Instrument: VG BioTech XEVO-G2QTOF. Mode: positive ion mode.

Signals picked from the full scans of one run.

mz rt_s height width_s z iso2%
97.968 30 3.7e1 4 - -
124.923 49 1.9e2 2 - -
122.924 49 1.3e3 2 - -
206.885 49 1.0e3 2 - -
84.044 53 6.0e2 2 - -
102.053 54 1.0e2 3 - -
142.122 61 2.4e3 7 1 -
111.079 67 2.9e2 2 - -
143.124 68 6.3e1 2 - -
111.006 75 3.6e1 3 - -
128.106 77 5.0e2 2 - -
70.065 78 4.1e2 2 - -
84.046 85 5.1e2 5 1 -
143.129 97 6.5e1 5 - -
143.123 98 1.3e2 1 - -
124.109 99 3.6e1 2 - -
143.125 102 2.5e2 1 - -
112.084 102 9.1e1 3 - -
142.122 105 4.4e3 5 1 1
111.080 105 5.9e2 5 - -
93.073 106 1.3e2 2 - -
124.111 106 5.1e1 3 - -
93.069 109 4.6e2 2 - -
103.054 109 3.7e2 3 - -
121.065 109 3.2e3 5 1 -
91.057 110 1.6e2 5 - -
77.038 110 2.3e2 3 - -
91.052 110 2.2e2 5 - -
93.070 110 4.0e2 3 1 -
92.056 110 3.6e1 4 - -
99.066 117 3.5e1 2 - -
188.089 118 4.8e2 3 - -
98.059 118 1.9e2 2 - -
188.092 118 6.1e2 4 - -
91.053 123 2.3e2 4 - -
151.074 123 7.3e2 3 1 -
91.055 123 2.4e2 2 - -
119.050 124 1.5e2 2 - -
84.042 132 1.0e2 3 - -
120.080 137 1.0e3 3 1 -
165.054 141 1.2e2 2 - -
117.033 146 6.0e1 3 - -
145.032 146 5.3e1 1 - -
397.198 152 2.3e2 2 - -
121.067 154 3.8e1 2 - -
163.038 161 3.5e3 4 1 -
145.028 161 1.4e3 5 - -
135.043 161 9.6e2 4 1 -
117.034 161 8.8e2 3 - -
107.050 161 1.3e2 6 - -
89.038 162 5.3e2 4 - -
77.037 162 7.1e1 3 - -
164.046 163 2.5e2 4 - -
90.043 163 8.1e1 3 - -
79.050 163 4.8e1 4 - -
103.054 169 7.7e2 4 - -
135.080 169 1.1e4 4 1 1
105.069 170 2.9e3 4 1 -
79.054 170 6.7e2 3 1 -
91.053 170 2.4e2 4 - -
77.042 170 1.5e2 2 - -
104.058 170 1.3e2 3 - -
117.069 170 4.9e1 1 - -
120.056 170 6.1e2 4 - -
77.038 170 2.1e2 4 - -
92.055 171 4.4e1 3 - -
103.053 178 4.2e1 2 - -
117.033 184 1.0e3 3 - -
135.043 185 1.0e3 4 1 -
89.038 185 7.0e2 4 - -
107.047 185 9.8e1 4 - -
165.049 185 3.3e1 3 - -
163.038 185 3.6e3 4 1 -
145.027 185 1.8e3 3 - -
287.055 190 3.0e3 3 1 -
758.221 190 8.1e2 3 - -
611.158 190 8.0e2 3 - -
289.064 192 9.2e1 1 - -
145.028 193 8.1e2 2 1 -
177.053 193 7.1e2 3 - -
117.033 193 4.0e2 2 1 -
89.041 195 3.1e1 6 - -
117.033 203 2.0e2 3 - -
163.039 204 5.0e2 3 - -
89.038 204 1.6e2 4 - -
145.025 204 1.3e2 3 - -
145.034 204 1.1e2 2 - -
95.083 208 8.3e1 2 - -
236.184 213 1.9e2 5 - -
236.188 215 9.7e1 4 - -
235.181 215 1.0e3 6 - -
86.096 216 7.4e2 5 1 -
85.029 226 7.8e1 3 - -
71.048 234 6.2e1 3 - -
303.051 235 6.0e3 4 1 -
465.104 235 6.6e2 2 - -
612.173 235 1.8e2 3 - -
449.106 235 4.4e1 3 - -
467.104 236 5.5e1 2 - -
85.028 251 1.7e2 1 - -
